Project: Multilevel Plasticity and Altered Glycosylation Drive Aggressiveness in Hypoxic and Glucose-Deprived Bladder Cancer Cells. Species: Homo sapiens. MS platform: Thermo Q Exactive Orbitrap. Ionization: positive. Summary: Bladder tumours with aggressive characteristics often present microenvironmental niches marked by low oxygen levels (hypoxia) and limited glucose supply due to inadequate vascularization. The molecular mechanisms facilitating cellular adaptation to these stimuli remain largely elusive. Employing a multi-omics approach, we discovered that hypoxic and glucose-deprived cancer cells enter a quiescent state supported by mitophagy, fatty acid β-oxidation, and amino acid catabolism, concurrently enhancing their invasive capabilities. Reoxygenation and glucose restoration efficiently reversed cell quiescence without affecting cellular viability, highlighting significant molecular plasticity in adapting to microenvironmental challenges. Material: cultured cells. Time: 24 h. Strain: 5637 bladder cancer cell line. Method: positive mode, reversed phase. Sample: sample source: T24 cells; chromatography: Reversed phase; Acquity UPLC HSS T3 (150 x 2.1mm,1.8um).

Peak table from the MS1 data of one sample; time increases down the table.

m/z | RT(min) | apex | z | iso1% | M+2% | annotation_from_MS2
110.5221 | 5.32 | 1.0e6 | - | - | - |
109.0228 | 5.32 | 7.3e5 | - | - | - |
196.0169 | 5.32 | 3.4e5 | - | - | - |
89.5074 | 5.38 | 5.2e6 | - | - | - |
440.2770 | 5.44 | 3.0e7 | 1 | 22 | 3 | LPC 12:0, C20H42NO7P [M+H]+
268.1151 | 5.44 | 8.1e6 | 2 | 25 | - |
104.1075 | 5.44 | 4.7e6 | 1 | 6 | - |
239.6157 | 5.44 | 4.5e6 | 2 | 23 | - |
260.1290 | 5.44 | 4.2e6 | 2 | 25 | - |
459.2504 | 5.44 | 1.7e6 | 2 | 46 | - |
467.2369 | 5.44 | 1.7e6 | 2 | 43 | - |
267.6168 | 5.44 | 1.4e6 | - | - | - |
252.1402 | 5.44 | 1.2e6 | 2 | 34 | - |
462.2590 | 5.44 | 1.2e6 | 1 | 21 | - |
310.0912 | 5.44 | 9.5e5 | 2 | 29 | - |
524.2296 | 5.44 | 9.2e5 | 1 | 19 | - |
540.2018 | 5.44 | 9.0e5 | 1 | 27 | - |
318.0774 | 5.44 | 6.5e5 | 2 | 27 | - |
267.1174 | 5.44 | 5.3e5 | - | - | - |
289.5779 | 5.44 | 5.2e5 | 2 | 24 | - |
486.2104 | 5.44 | 4.8e5 | 2 | 51 | - |
494.1967 | 5.44 | 4.8e5 | 2 | 35 | - |
482.2457 | 5.44 | 4.4e5 | 1 | 23 | - |
281.5919 | 5.44 | 4.3e5 | 2 | 27 | - |
247.6017 | 5.44 | 4.2e5 | 2 | 29 | - |
248.6210 | 5.44 | 3.8e5 | - | - | - |
466.7387 | 5.44 | 3.6e5 | - | - | - |
158.1540 | 5.48 | 2.5e6 | 1 | 10 | - |
81.5213 | 5.54 | 4.4e6 | - | - | - |
89.5074 | 5.57 | 4.7e6 | - | - | - |
172.1696 | 5.59 | 7.3e5 | 1 | 11 | - |
109.0228 | 5.63 | 7.7e5 | - | - | - |
249.2060 | 5.65 | 4.3e6 | 1 | 15 | - | C13H29O4+
97.9919 | 5.65 | 2.3e6 | - | - | - |
271.1878 | 5.65 | 8.5e5 | 1 | 18 | - |
173.1537 | 5.65 | 5.4e5 | - | - | - |
99.0142 | 5.65 | 4.4e5 | - | - | - |
266.2325 | 5.65 | 3.7e5 | - | - | - |
302.3051 | 5.67 | 2.9e6 | 1 | 21 | - |
110.5221 | 5.71 | 1.0e6 | - | - | - |
346.3313 | 5.71 | 6.2e5 | 1 | 19 | - |
184.0029 | 5.79 | 6.4e5 | - | - | - |
281.0946 | 5.84 | 6.8e5 | - | - | - |
82.0145 | 5.86 | 6.2e5 | - | - | - |
102.0343 | 6.00 | 8.3e6 | - | - | - |
89.5074 | 6.03 | 4.4e6 | - | - | - |
84.0814 | 6.05 | 5.2e6 | - | - | - |
81.5213 | 6.05 | 4.4e6 | - | - | - |
149.0234 | 6.07 | 2.4e7 | 1 | 8 | 1 |
177.0547 | 6.07 | 1.1e7 | 1 | 11 | - |
245.0784 | 6.07 | 3.8e6 | 1 | 12 | - |
223.0965 | 6.07 | 3.4e6 | 1 | 13 | - | C12H14O4 [M+H]+
172.0519 | 6.07 | 7.9e5 | 2 | 21 | - |
229.1046 | 6.07 | 7.8e5 | 1 | 13 | - |
180.0381 | 6.07 | 7.5e5 | 2 | 15 | - |
261.0523 | 6.07 | 6.6e5 | 1 | 12 | - |
307.0487 | 6.07 | 5.0e5 | - | - | - |
323.0210 | 6.07 | 4.6e5 | - | - | - |
121.0287 | 6.07 | 4.4e5 | - | - | - |
190.0499 | 6.07 | 4.2e5 | - | - | - |
155.5286 | 6.07 | 3.6e5 | - | - | - |
163.5148 | 6.07 | 3.5e5 | - | - | - |
270.9194 | 6.11 | 4.2e5 | - | - | - |
89.5074 | 6.13 | 4.4e6 | - | - | - |
153.9934 | 6.13 | 2.5e6 | - | - | - |
167.0128 | 6.19 | 7.0e6 | - | - | - |
99.0142 | 6.19 | 3.6e5 | - | - | - |
102.0344 | 6.21 | 8.5e6 | - | - | - |
85.0848 | 6.21 | 3.5e5 | - | - | - |
81.5213 | 6.26 | 4.6e6 | - | - | - |
181.9883 | 6.26 | 2.4e6 | - | - | - |
317.1357 | 6.28 | 1.0e6 | 1 | 18 | - |
277.1434 | 6.28 | 8.4e5 | 1 | 18 | - | C16H21O4+
109.0228 | 6.28 | 7.0e5 | 1 | 16 | - |
331.0020 | 6.28 | 5.7e5 | - | - | - |
327.0079 | 6.30 | 1.7e6 | 1 | 11 | 93 |
214.1260 | 6.34 | 7.1e5 | - | - | - |
112.9788 | 6.36 | 5.7e5 | - | - | - |
110.5221 | 6.45 | 8.3e5 | - | - | - |
168.0162 | 6.45 | 4.1e5 | - | - | - |
139.0179 | 6.51 | 1.9e6 | - | - | - |
330.3363 | 6.53 | 3.2e6 | 1 | 22 | 3 | C20H44NO2+
109.5220 | 6.57 | 2.3e6 | - | - | - |
374.3626 | 6.57 | 8.9e5 | 1 | 25 | - | C22H48NO3+
91.0281 | 6.57 | 3.9e5 | - | - | - |
102.0343 | 6.62 | 8.8e6 | - | - | - |
415.2111 | 6.62 | 6.0e6 | 1 | 27 | 4 |
432.2378 | 6.62 | 4.8e6 | 1 | 25 | 4 |
89.5074 | 6.62 | 3.4e6 | - | - | - |
453.1671 | 6.62 | 2.7e6 | 1 | 26 | 7 |
295.1101 | 6.62 | 2.1e6 | 1 | 14 | - |
437.1932 | 6.62 | 2.1e6 | 1 | 25 | 5 |
279.1380 | 6.62 | 1.1e6 | 1 | 14 | 23 |
460.2690 | 6.62 | 8.7e5 | 1 | 24 | - |
135.0805 | 6.62 | 8.1e5 | - | - | - |
109.0228 | 6.62 | 6.3e5 | - | - | - |
294.1131 | 6.62 | 5.6e5 | - | - | - |
247.5961 | 6.62 | 5.0e5 | 2 | 29 | - |
238.1114 | 6.62 | 4.2e5 | - | - | - |
81.5212 | 6.64 | 4.4e6 | - | - | - |
102.5360 | 6.64 | 8.6e5 | - | - | - |
84.0814 | 6.72 | 4.7e6 | - | - | - |
186.1853 | 6.74 | 4.1e5 | - | - | - |
110.5221 | 6.83 | 6.6e5 | - | - | - |
227.2005 | 6.98 | 8.8e5 | 1 | 15 | - | C14H27O2+
94.0457 | 7.00 | 2.1e6 | - | - | - |
154.0050 | 7.00 | 4.3e5 | - | - | - |
102.0343 | 7.02 | 8.9e6 | - | - | - |
400.3418 | 7.02 | 4.5e6 | 1 | 27 | 3 | C23H46NO4+
139.9879 | 7.02 | 3.6e5 | - | - | - |
415.2112 | 7.06 | 8.5e5 | 1 | 24 | - |
437.1932 | 7.06 | 6.3e5 | 1 | 30 | - |
453.1670 | 7.06 | 5.9e5 | 1 | 25 | - |
81.5213 | 7.08 | 3.9e6 | - | - | - |
95.0444 | 7.08 | 3.6e5 | - | - | - |
89.0716 | 7.17 | 1.4e6 | - | - | - |
149.0598 | 7.19 | 7.3e5 | - | - | - | C9H9O2+
337.1044 | 7.19 | 7.1e5 | 1 | 15 | - |
426.3575 | 7.23 | 1.5e6 | 1 | 28 | - | C25H48NO4+
237.1849 | 7.30 | 4.3e5 | 1 | 15 | - |
219.1744 | 7.32 | 5.4e5 | 1 | 14 | - | C15H23O+
259.1668 | 7.32 | 4.9e5 | 1 | 18 | - |
201.1638 | 7.32 | 3.5e5 | - | - | - |
358.3678 | 7.38 | 1.1e6 | 1 | 22 | - | C22H48NO2+
309.1257 | 7.38 | 3.7e5 | - | - | - |
402.3940 | 7.41 | 4.7e5 | 1 | 23 | - |
414.3576 | 7.43 | 3.5e5 | 1 | 28 | - |
200.2010 | 7.45 | 5.2e5 | - | - | - |
111.0395 | 7.47 | 9.5e5 | - | - | - |
164.0669 | 7.49 | 4.1e5 | - | - | - |
102.0344 | 7.69 | 7.9e6 | - | - | - |
111.0207 | 7.71 | 4.6e5 | - | - | - |
102.0344 | 7.82 | 7.8e6 | - | - | - |
89.0716 | 7.82 | 1.4e6 | - | - | - |
428.3733 | 7.84 | 8.6e6 | 1 | 29 | 4 |
496.3397 | 7.84 | 4.3e5 | 1 | 31 | - |
255.9441 | 7.86 | 6.9e5 | 1 | 7 | - |
81.5213 | 7.88 | 2.8e6 | - | - | - |
327.0779 | 7.88 | 3.9e5 | 1 | 21 | - |
267.1718 | 7.91 | 4.7e5 | 1 | 12 | - |
122.5474 | 7.93 | 6.1e5 | - | - | - |
369.3515 | 7.97 | 6.2e5 | 1 | 27 | - | C27H45+
265.2161 | 8.08 | 1.0e6 | 1 | 17 | - |
89.0716 | 8.13 | 1.3e6 | - | - | - |
99.5317 | 8.19 | 4.3e5 | - | - | - |
522.3553 | 8.19 | 4.2e5 | 1 | 27 | - |
245.1747 | 8.24 | 4.6e5 | - | - | - |
352.3055 | 8.24 | 3.5e5 | - | - | - |
308.2793 | 8.26 | 9.1e5 | 1 | 16 | - | C16H38NO4+
291.2527 | 8.26 | 8.5e5 | 1 | 18 | - |
247.2267 | 8.26 | 5.9e5 | 1 | 13 | - |
185.0234 | 8.26 | 4.2e5 | - | - | - |
269.2085 | 8.26 | 4.0e5 | - | - | - |
89.0716 | 8.30 | 1.1e6 | - | - | - |
173.0786 | 8.39 | 3.8e5 | - | - | - |
365.1359 | 8.41 | 3.5e5 | 1 | 21 | - |
399.2505 | 8.46 | 1.8e6 | 1 | 19 | - | C18H40O7P+
163.0754 | 8.46 | 8.7e5 | 1 | 12 | - | C10H11O2+
89.0715 | 8.57 | 1.2e6 | - | - | - |
313.1431 | 8.59 | 1.4e7 | 1 | 21 | 2 |
335.1251 | 8.59 | 5.4e6 | 1 | 21 | 2 |
351.0990 | 8.59 | 2.7e6 | 1 | 19 | 6 |
91.0548 | 8.59 | 1.7e6 | 1 | 7 | - |
319.1514 | 8.59 | 8.3e5 | 1 | 20 | - |
358.2011 | 8.59 | 7.0e5 | 1 | 20 | - |
364.2691 | 8.63 | 7.0e5 | 1 | 19 | - |
269.2474 | 8.70 | 7.2e5 | - | - | - | C17H33O2+
148.9755 | 8.75 | 1.2e6 | 1 | 11 | - |
149.0118 | 8.75 | 1.1e6 | 1 | 9 | - |
279.1295 | 8.75 | 6.7e5 | 1 | 18 | - |
326.1935 | 8.75 | 3.7e5 | 1 | 27 | - |
223.0963 | 8.77 | 3.3e6 | 1 | 15 | - |
285.1669 | 8.77 | 1.5e6 | 1 | 19 | - |
363.1110 | 8.77 | 1.3e6 | 1 | 19 | - |
298.1323 | 8.77 | 9.0e5 | 2 | 31 | - |
404.1377 | 8.77 | 8.6e5 | 1 | 20 | - |
302.0696 | 8.77 | 8.0e5 | 1 | 14 | - |
378.0866 | 8.77 | 4.9e5 | - | - | - |
343.0962 | 8.77 | 4.4e5 | - | - | - |
246.0071 | 8.77 | 4.4e5 | - | - | - |
167.0338 | 8.77 | 4.3e5 | - | - | - |
149.0233 | 8.79 | 1.9e8 | 1 | 9 | 1 |
279.1587 | 8.79 | 1.4e8 | 1 | 18 | 2 |
301.1407 | 8.79 | 1.9e7 | 1 | 18 | 2 |
317.1146 | 8.79 | 7.5e6 | 1 | 18 | 6 |
190.0498 | 8.79 | 4.1e6 | 1 | 13 | - | C10H8NO3+
121.0286 | 8.79 | 3.7e6 | 1 | 8 | - |
437.2080 | 8.79 | 1.9e6 | 2 | 60 | - |
318.6455 | 8.79 | 1.8e6 | 2 | 42 | - |
200.0832 | 8.79 | 1.6e6 | 2 | 21 | - |
579.2919 | 8.79 | 1.6e6 | 1 | 32 | 8 |
641.2617 | 8.79 | 8.7e5 | 1 | 35 | - |
83.0610 | 8.79 | 7.3e5 | - | - | - |
563.3182 | 8.79 | 7.0e5 | 1 | 41 | - |
429.2192 | 8.79 | 5.0e5 | 2 | 87 | - |
290.1434 | 8.79 | 4.9e5 | 2 | 45 | - |
205.0859 | 8.81 | 3.1e7 | 1 | 13 | 1 | C12H13O3+
220.5964 | 8.81 | 8.2e5 | 2 | 22 | - |
209.0884 | 8.81 | 4.7e5 | 2 | 25 | - |
324.2166 | 8.81 | 3.8e5 | - | - | - |
